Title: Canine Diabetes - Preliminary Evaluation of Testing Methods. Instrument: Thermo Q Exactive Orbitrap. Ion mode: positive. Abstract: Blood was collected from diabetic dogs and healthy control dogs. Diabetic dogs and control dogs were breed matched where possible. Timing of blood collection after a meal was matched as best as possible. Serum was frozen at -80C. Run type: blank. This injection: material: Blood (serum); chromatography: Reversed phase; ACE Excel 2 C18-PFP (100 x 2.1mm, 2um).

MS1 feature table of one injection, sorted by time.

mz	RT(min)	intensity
90.5067	9.88	3.7e5
327.2155	9.88	2.6e5
153.1271	9.88	9.7e4
367.2079	9.88	1.6e5
83.5168	9.89	2.1e5
447.2919	9.91	1.0e5
130.5332	9.91	9.4e4
90.5067	9.91	3.5e5
73.5316	9.91	1.4e5
442.3362	9.92	2.0e5
90.0085	9.92	1.0e5
91.5044	9.93	1.3e5
223.1686	9.93	3.9e5
327.2155	9.93	3.1e5
90.5067	9.94	3.5e5
83.5168	9.94	2.1e5
205.1582	9.94	1.1e5
263.1609	9.94	1.3e5
205.0966	9.95	1.7e5
261.1589	9.95	1.5e5
191.1037	9.95	1.3e5
102.0065	9.96	2.9e5
293.0757	9.96	1.8e5
295.1508	9.97	1.1e5
222.1458	9.97	3.1e5
91.5044	9.97	1.3e5
90.5067	9.98	4.1e5
82.0191	9.98	1.1e5
158.1901	9.99	9.6e4
181.0439	10.00	2.3e5
361.1058	10.00	2.0e5
193.0443	10.00	1.3e5
160.0316	10.00	9.5e4
200.1640	10.00	4.0e5
174.5424	10.00	2.8e5
152.5603	10.00	2.4e5
79.0178	10.00	2.2e5
84.0575	10.00	1.6e5
132.5122	10.00	1.5e5
343.1254	10.00	3.7e5
402.1324	10.00	3.0e5
413.6376	10.00	3.0e5
326.0963	10.00	2.8e5
113.0354	10.00	2.5e5
582.2323	10.00	2.3e5
160.5493	10.00	2.1e5
273.0749	10.01	7.6e5
119.0490	10.01	7.3e5
304.1145	10.01	6.9e5
147.0438	10.01	6.2e5
223.0490	10.01	4.5e5
346.0698	10.01	4.4e5
201.5700	10.01	4.3e5
74.0600	10.01	3.8e5
175.5354	10.01	3.6e5
107.0484	10.01	3.5e5
162.0542	10.01	2.8e5
305.0434	10.01	2.8e5
385.6065	10.01	2.7e5
441.6692	10.01	2.7e5
169.1218	10.01	2.2e5
357.5751	10.01	2.2e5
882.3319	10.01	2.2e5
208.0595	10.01	1.9e5
501.1532	10.01	1.7e5
301.1059	10.01	1.5e5
91.0535	10.01	1.4e5
121.0645	10.01	1.4e5
401.0996	10.01	1.3e5
168.5352	10.01	1.2e5
118.0650	10.01	1.2e5
563.2580	10.01	1.2e5
617.1776	10.01	1.1e5
489.0803	10.01	1.1e5
120.0561	10.01	9.4e4
601.2057	10.01	3.7e5
607.2223	10.01	3.1e5
377.0781	10.01	2.8e5
366.0849	10.01	2.6e5
160.5303	10.01	2.3e5
131.0307	10.01	1.9e5
182.5437	10.01	1.8e5
98.0964	10.01	1.5e5
165.5497	10.01	1.4e5
143.5552	10.01	1.3e5
140.0358	10.01	1.2e5
77.0382	10.01	1.2e5
164.0465	10.01	1.0e5
159.5301	10.01	4.8e5
164.0684	10.01	2.8e5
212.1639	10.01	2.5e5
230.1745	10.02	5.4e5
82.0220	10.02	4.1e5
252.1562	10.02	2.9e5
172.5588	10.02	2.0e5
277.0264	10.02	1.9e5
155.0221	10.02	1.2e5
197.1530	10.02	1.1e5
151.1114	10.02	1.7e5
377.1848	10.03	2.6e5
